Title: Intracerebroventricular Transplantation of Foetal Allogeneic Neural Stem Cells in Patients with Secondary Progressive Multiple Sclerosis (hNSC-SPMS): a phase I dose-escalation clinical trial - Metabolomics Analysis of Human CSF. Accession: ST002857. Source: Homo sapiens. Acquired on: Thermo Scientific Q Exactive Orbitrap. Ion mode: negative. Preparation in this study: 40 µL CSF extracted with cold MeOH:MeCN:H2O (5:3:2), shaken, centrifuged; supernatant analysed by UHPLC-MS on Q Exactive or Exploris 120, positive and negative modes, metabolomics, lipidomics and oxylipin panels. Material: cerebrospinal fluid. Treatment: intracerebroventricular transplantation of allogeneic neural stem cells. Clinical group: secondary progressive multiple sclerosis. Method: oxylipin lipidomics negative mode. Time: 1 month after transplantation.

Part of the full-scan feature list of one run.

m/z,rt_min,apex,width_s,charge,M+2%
213.078,0.39,3.3e4,19,-,-
153.030,0.39,2.9e4,8,-,-
210.078,0.39,2.8e4,7,-,-
246.100,0.39,2.8e4,8,-,-
226.073,0.39,2.4e4,5,-,-
139.062,0.39,2.2e4,5,-,-
185.949,0.39,2.2e4,7,-,-
160.062,0.39,2.2e4,9,-,-
122.035,0.40,3.0e5,12,-,-
134.035,0.40,2.9e5,12,-,-
145.051,0.40,1.8e5,12,-,-
175.062,0.40,1.5e5,11,-,-
157.051,0.40,1.3e5,11,-,-
160.051,0.40,1.2e5,10,-,-
144.056,0.40,8.8e4,21,-,-
178.062,0.40,8.4e4,12,-,-
150.030,0.40,7.0e4,9,-,-
179.057,0.40,6.4e4,8,-,-
191.057,0.40,6.3e4,8,-,-
126.030,0.40,6.2e4,12,-,-
176.046,0.40,5.3e4,8,-,-
190.062,0.40,5.2e4,10,-,-
156.056,0.40,5.1e4,13,-,-
142.040,0.40,5.1e4,15,-,-
203.057,0.40,3.7e4,9,-,-
182.057,0.40,3.3e4,7,-,-
184.062,0.40,3.3e4,10,-,-
245.104,0.40,3.3e4,32,-,-
163.051,0.40,3.2e4,14,-,-
183.067,0.40,3.2e4,17,-,-
168.041,0.40,3.1e4,7,-,-
174.077,0.40,3.0e4,26,-,-
181.073,0.40,2.9e4,9,-,-
147.030,0.40,2.9e4,6,-,-
220.084,0.40,2.8e4,8,-,-
131.043,0.40,2.5e4,9,-,-
135.030,0.40,2.4e4,4,-,-
212.094,0.40,2.4e4,11,-,-
209.068,0.40,2.4e4,4,-,-
206.068,0.40,2.2e4,4,-,-
243.100,0.40,2.2e4,4,-,-
223.084,0.40,2.1e4,5,-,-
131.035,0.41,1.6e5,19,-,-
137.035,0.41,1.4e5,12,-,-
118.040,0.41,1.1e5,15,-,-
161.046,0.41,8.0e4,10,-,-
216.089,0.41,6.4e4,10,-,-
141.030,0.41,6.2e4,9,-,-
190.073,0.41,4.8e4,11,-,-
217.073,0.41,4.1e4,10,-,-
230.105,0.41,3.7e4,19,-,-
137.046,0.41,3.6e4,12,-,-
161.083,0.41,3.3e4,31,-,-
232.084,0.41,3.2e4,8,-,-
180.041,0.41,2.6e4,5,-,-
186.067,0.41,2.5e4,10,-,-
240.089,0.41,2.5e4,4,-,-
192.936,0.41,2.4e4,8,-,-
217.952,0.41,2.3e4,6,-,-
257.958,0.41,2.2e4,6,-,-
196.062,0.41,2.2e4,3,-,-
205.073,0.41,6.1e4,10,-,-
120.019,0.41,4.3e4,15,-,-
167.046,0.41,3.5e4,11,-,-
177.041,0.41,2.8e4,4,-,-
218.068,0.41,2.5e4,6,-,-
185.046,0.41,2.3e4,3,-,-
221.068,0.41,2.3e4,4,-,-
158.046,0.41,2.2e4,4,-,-
241.084,0.41,2.2e4,5,-,-
225.089,0.41,2.2e4,5,-,-
159.067,0.42,1.4e5,18,-,-
147.067,0.42,1.2e5,23,-,-
189.078,0.42,1.2e5,12,-,-
164.046,0.42,1.1e5,10,-,-
202.073,0.42,8.3e4,8,-,-
138.030,0.42,6.2e4,10,-,-
186.078,0.42,6.1e4,14,-,-
214.073,0.42,4.7e4,9,-,-
135.019,0.42,3.8e4,7,-,-
208.073,0.42,3.4e4,10,-,-
162.030,0.42,3.1e4,6,-,-
242.105,0.42,2.9e4,11,-,-
143.035,0.42,2.8e4,5,-,-
149.054,0.42,2.8e4,10,-,-
115.029,0.42,2.5e4,6,-,-
117.045,0.42,2.4e4,16,-,-
159.030,0.42,2.4e4,7,-,-
244.084,0.42,2.4e4,5,-,-
145.040,0.42,2.3e4,4,-,-
249.100,0.42,2.2e4,6,-,-
140.034,0.42,2.2e4,6,-,-
163.062,0.43,2.5e5,11,-,-
140.046,0.43,1.1e5,12,-,-
166.061,0.43,1.1e5,15,-,-
187.062,0.43,9.6e4,10,-,-
177.078,0.43,9.4e4,20,-,-
111.019,0.43,9.3e4,13,-,-
146.035,0.43,8.6e4,10,-,-
151.062,0.43,4.2e4,17,-,-
199.062,0.43,4.0e4,11,-,-
204.078,0.43,3.4e4,28,-,-
167.057,0.43,3.1e4,8,-,-
108.055,0.43,2.6e4,17,-,-
255.100,0.43,2.1e4,4,-,-
193.073,0.43,7.0e4,10,-,-
196.072,0.43,3.2e4,10,-,-
215.053,0.43,2.6e4,11,-,-
263.115,0.43,2.3e4,5,-,-
199.072,0.43,2.3e4,9,-,-
213.089,0.44,2.5e4,10,-,-
122.071,0.45,2.3e4,6,-,-
223.918,0.45,2.2e4,6,-,-
158.072,0.45,3.3e4,16,-,-
279.862,0.45,2.2e4,9,-,-
169.907,0.46,2.2e4,4,-,-
195.088,0.47,2.7e4,19,-,-
233.104,0.48,5.0e4,32,-,-
209.104,0.48,3.1e4,30,-,-
212.104,0.48,2.7e4,28,-,-
260.116,0.48,2.6e4,11,-,-
129.045,0.48,2.4e4,13,-,-
301.026,0.48,2.3e4,4,-,-
250.120,0.48,2.2e4,2,-,-
274.132,0.48,2.1e4,11,-,-
244.120,0.49,2.6e4,26,-,-
216.853,0.49,2.3e4,4,-,-
211.109,0.49,2.3e4,3,-,-
279.971,0.49,2.1e4,3,-,-
146.081,0.49,3.0e4,8,-,-
140.058,0.49,3.0e4,5,-,-
112.050,0.49,2.5e4,21,-,-
139.087,0.49,2.3e4,4,-,-
257.995,0.49,2.2e4,4,-,-
243.125,0.49,2.1e4,6,-,-
176.092,0.50,3.1e4,7,-,-
192.114,0.51,3.5e4,11,-,-
186.865,0.51,2.7e4,27,-,-
248.141,0.51,2.5e4,4,-,-
223.120,0.51,2.1e4,4,-,-
140.082,0.51,2.1e4,4,-,-
202.108,0.51,2.4e4,3,-,-
261.978,0.51,2.4e4,5,-,-
219.125,0.52,2.5e4,6,-,-
157.097,0.53,2.6e4,6,-,-
231.125,0.53,2.6e4,8,-,-
225.124,0.53,2.5e4,5,-,-
290.934,0.54,1.0e5,3,-,-
305.927,0.54,3.8e4,3,-,-
356.924,0.54,3.6e4,3,-,-
286.958,0.55,7.4e4,3,-,-
405.864,0.55,4.4e4,3,-,-
236.933,0.55,4.0e4,3,-,-
289.923,0.55,3.8e4,3,-,-
470.905,0.55,3.7e4,3,-,-
332.963,0.55,3.3e4,2,-,-
197.005,0.55,3.3e4,3,-,-
132.980,0.55,2.7e5,4,-,-
131.983,0.55,2.5e5,4,1,-
402.917,0.55,2.0e5,3,1,31
164.934,0.55,1.9e5,4,-,-
120.954,0.55,1.4e5,4,-,-
136.939,0.55,1.2e5,4,-,-
164.944,0.55,9.6e4,4,-,-
234.935,0.55,6.8e4,3,-,-
131.986,0.55,4.4e4,3,-,-
201.025,0.55,4.3e4,3,-,-
516.898,0.55,4.2e4,2,-,-
376.911,0.55,4.2e4,3,-,-
302.914,0.55,3.6e4,3,-,-
210.950,0.55,3.6e4,5,-,-
204.005,0.55,3.5e4,3,-,-
143.019,0.55,3.4e4,3,-,-
598.008,0.55,3.2e4,5,-,-
378.908,0.55,3.2e4,1,-,-
168.999,0.55,3.1e4,2,-,-
166.932,0.55,3.0e4,2,-,-
249.136,0.55,2.7e4,7,-,-
200.005,0.55,2.7e4,2,-,-
261.136,0.55,2.6e4,9,-,-
262.930,0.56,3.4e5,3,1,55
129.003,0.56,2.4e5,4,-,-
114.987,0.56,2.2e5,5,1,16
384.961,0.56,1.5e5,3,-,-
217.020,0.56,1.3e5,4,-,-
307.907,0.56,1.3e5,3,-,-
358.945,0.56,1.1e5,3,1,47
146.970,0.56,1.0e5,3,-,-
126.988,0.56,9.7e4,4,-,-
361.892,0.56,9.0e4,3,-,-
255.980,0.56,8.7e4,3,-,-
472.925,0.56,7.7e4,2,-,-
154.983,0.56,7.7e4,4,-,-
316.986,0.56,7.7e4,3,-,-
256.964,0.56,7.5e4,3,-,-
247.911,0.56,7.2e4,4,-,-
501.922,0.56,6.6e4,2,-,-
421.837,0.56,6.6e4,3,-,-
289.949,0.56,6.5e4,3,-,-
294.947,0.56,6.4e4,3,-,-
421.888,0.56,6.3e4,3,-,-
243.980,0.56,5.9e4,3,-,-
412.876,0.56,5.5e4,3,-,-
269.960,0.56,5.4e4,3,-,-
229.020,0.56,5.4e4,3,-,-
243.036,0.56,5.2e4,3,-,-
416.910,0.56,4.9e4,2,-,-
267.875,0.56,4.8e4,4,-,-
205.002,0.56,4.7e4,3,-,-
219.845,0.56,4.6e4,3,-,-
122.951,0.56,4.5e4,3,-,-
260.951,0.56,4.5e4,3,-,-
260.919,0.56,4.4e4,4,-,-
261.047,0.56,4.4e4,3,-,-
266.925,0.56,4.3e4,2,-,-
192.976,0.56,4.2e4,3,-,-
498.941,0.56,4.0e4,1,-,-
347.928,0.56,3.8e4,3,-,-
532.871,0.56,3.7e4,1,-,-
185.030,0.56,3.6e4,3,-,-
529.091,0.56,3.4e4,3,-,-
434.868,0.56,3.3e4,2,-,-
310.986,0.56,3.2e4,2,-,-
195.113,0.56,3.0e4,8,-,-
138.920,0.56,2.6e4,3,-,-
171.014,0.56,2.6e5,4,1,14
389.887,0.56,2.5e5,3,-,-
276.914,0.56,2.4e5,4,1,52
322.942,0.56,2.2e5,3,1,27
284.996,0.56,1.6e5,3,1,33
418.890,0.56,1.6e5,3,1,48
302.930,0.56,1.4e5,4,-,-
231.916,0.56,1.3e5,3,-,-
500.920,0.56,1.1e5,3,-,-
208.961,0.56,1.1e5,4,-,-
276.954,0.56,8.8e4,3,-,-
265.878,0.56,8.3e4,3,-,-
278.925,0.56,7.5e4,3,-,-
314.970,0.56,7.3e4,3,-,-
385.962,0.56,7.0e4,3,-,-
502.918,0.56,6.5e4,2,-,-
139.983,0.56,6.3e4,3,-,-
247.031,0.56,6.3e4,3,-,-
391.884,0.56,6.1e4,3,-,-
503.868,0.56,6.0e4,3,-,-
459.871,0.56,5.7e4,3,-,-
390.917,0.56,5.6e4,3,-,-
308.886,0.56,5.6e4,3,-,-
142.983,0.56,5.4e4,3,-,-
183.113,0.56,5.3e4,10,-,-
263.918,0.56,5.2e4,3,-,-
184.903,0.56,5.1e4,3,-,-
303.938,0.56,4.9e4,3,-,-
325.889,0.56,4.6e4,3,-,-
474.923,0.56,4.4e4,2,-,-
308.905,0.56,4.3e4,3,-,-
313.922,0.56,4.1e4,3,-,-
230.909,0.56,3.8e4,3,-,-
390.934,0.56,3.7e4,2,-,-
280.913,0.56,3.5e4,3,-,-
212.005,0.56,3.4e4,3,-,-
315.006,0.56,3.1e4,3,-,-
287.970,0.56,3.1e4,2,-,-
331.001,0.56,3.0e4,3,-,-
300.005,0.56,2.9e4,7,-,-
184.097,0.56,2.8e4,7,-,-
199.010,0.56,2.6e4,3,-,-
203.004,0.57,3.3e5,4,-,-
294.880,0.57,9.2e4,4,-,-
200.989,0.57,9.0e4,4,-,-
155.978,0.57,7.8e4,3,-,-
216.969,0.57,7.7e4,3,-,-
175.968,0.57,5.9e4,3,-,-
273.911,0.57,5.8e4,3,-,-
279.912,0.57,5.4e4,3,-,-
248.919,0.57,5.1e4,3,-,-
102.987,0.57,4.9e4,4,-,-
173.030,0.57,4.8e4,4,-,-
146.923,0.57,4.7e4,1,-,-
266.886,0.57,4.3e4,3,-,-
253.965,0.57,4.2e4,2,-,-
128.071,0.57,2.5e4,8,-,-
343.894,0.58,1.7e5,4,-,-
232.923,0.58,1.3e5,4,-,-
457.875,0.58,1.1e5,4,-,-
338.968,0.58,8.5e4,3,-,-
426.932,0.58,7.9e4,3,-,-
380.927,0.58,6.7e4,3,-,-
239.115,0.58,5.6e4,2,-,-
216.995,0.58,4.2e4,3,-,-
340.947,0.58,2.4e5,2,1,-
270.992,0.58,1.7e5,2,-,-
440.884,0.58,1.4e5,1,-,-
380.939,0.58,9.8e4,1,-,-
173.104,0.58,9.7e4,3,-,-
145.097,0.58,9.5e4,3,-,-
232.932,0.58,7.6e4,1,-,-
285.008,0.58,6.9e4,2,-,-
413.878,0.58,4.4e4,2,-,-
476.922,0.59,3.6e5,1,-,-
612.896,0.59,3.2e5,2,1,36
544.909,0.59,3.1e5,1,-,-
411.881,0.59,2.8e5,2,-,-
680.884,0.59,2.6e5,2,1,32
292.975,0.59,1.9e5,2,-,-
406.967,0.59,1.5e5,2,-,-
546.907,0.59,1.1e5,1,-,-
428.949,0.59,1.1e5,1,-,-
337.894,0.59,1.0e5,2,-,-
360.962,0.59,1.0e5,1,-,-
547.856,0.59,8.7e4,1,-,-
615.844,0.59,7.6e4,1,-,-
310.931,0.59,7.3e4,2,-,-
171.027,0.59,3.1e5,2,-,-
397.889,0.59,2.9e5,2,-,-
433.875,0.59,2.4e5,2,-,-
258.916,0.59,2.3e5,2,-,-
598.854,0.59,2.1e5,2,-,-
297.901,0.59,2.1e5,2,-,-
501.863,0.59,1.9e5,2,-,-
462.878,0.59,1.9e5,2,-,-
748.871,0.59,1.9e5,2,1,32
186.929,0.59,1.7e5,4,-,-
530.866,0.59,1.7e5,2,-,-
224.999,0.59,1.4e5,4,-,-
371.901,0.59,1.2e5,2,-,-
322.914,0.59,1.0e5,2,-,-
154.995,0.59,8.2e4,2,-,-
439.889,0.59,7.8e4,2,-,-
328.904,0.59,7.6e4,2,-,-
261.914,0.59,7.3e4,2,-,-
129.975,0.59,7.1e4,2,-,-
532.866,0.59,7.1e4,1,-,-
601.851,0.59,6.3e4,1,-,-
668.841,0.59,5.9e4,1,-,-
192.928,0.59,5.6e4,2,-,-
346.958,0.59,5.6e4,1,-,-
377.067,0.59,5.4e4,1,-,-
336.942,0.59,5.0e4,2,-,-
222.049,0.59,5.0e4,1,-,-
142.995,0.59,4.9e4,2,-,-
392.895,0.59,4.9e4,2,-,-
116.933,0.59,4.7e4,2,-,-
428.962,0.60,3.5e5,2,-,-
636.890,0.60,2.7e5,2,-,-
569.851,0.60,1.6e5,2,-,-
666.841,0.60,1.6e5,2,-,-
213.085,0.60,1.4e5,2,-,-
637.837,0.60,1.4e5,2,-,-
322.904,0.60,1.3e5,2,-,-
329.902,0.60,1.3e5,2,-,-
196.971,0.60,1.2e5,2,-,-
734.829,0.60,1.1e5,1,-,-
153.102,0.60,9.0e4,11,-,-
526.865,0.60,8.2e4,2,-,-
426.946,0.60,6.8e4,1,-,-
507.876,0.60,6.4e4,1,-,-
548.858,0.60,5.3e4,1,-,-
533.865,0.60,5.0e4,1,-,-
185.042,0.60,4.4e4,1,-,-
684.834,0.60,4.3e4,1,-,-
222.125,0.60,3.5e4,11,-,-
700.912,0.60,3.1e5,1,-,-
690.880,0.60,2.9e5,1,-,-
704.878,0.60,2.5e5,1,-,-
772.866,0.60,2.2e5,1,-,-
768.900,0.60,2.2e5,1,-,-
254.917,0.60,2.1e5,2,-,-
646.941,0.60,1.4e5,1,-,-
396.891,0.60,1.4e5,2,-,-
650.866,0.60,1.3e5,1,-,-
417.048,0.60,1.3e5,1,-,-
254.926,0.60,1.1e5,2,-,-
390.890,0.60,9.6e4,2,-,-
378.918,0.60,8.9e4,2,-,-
553.024,0.60,8.8e4,1,-,-
730.829,0.60,8.7e4,1,-,-
594.854,0.60,7.9e4,1,-,-
782.915,0.60,6.8e4,1,-,-
494.933,0.60,5.6e4,1,-,-
773.813,0.60,4.9e4,1,-,-
426.830,0.62,2.4e5,2,-,-
664.700,0.62,2.4e5,1,-,-
736.681,0.62,1.6e5,1,-,-
262.930,0.63,3.4e5,3,-,-
602.704,0.63,3.1e5,2,-,-
276.893,0.63,3.1e5,3,-,-
332.855,0.63,2.7e5,2,-,-
726.651,0.63,2.6e5,3,-,-
724.657,0.63,2.2e5,2,-,-
208.905,0.63,1.9e5,6,-,-
264.927,0.63,1.9e5,3,-,-
544.745,0.63,1.7e5,2,-,-
358.843,0.63,3.5e5,2,-,-
236.856,0.63,3.2e5,3,-,-
232.897,0.63,2.8e5,3,-,-
654.671,0.63,2.6e5,2,-,-
244.888,0.63,2.3e5,2,-,-
352.774,0.63,2.0e5,11,-,-
604.654,0.63,1.7e5,2,-,-
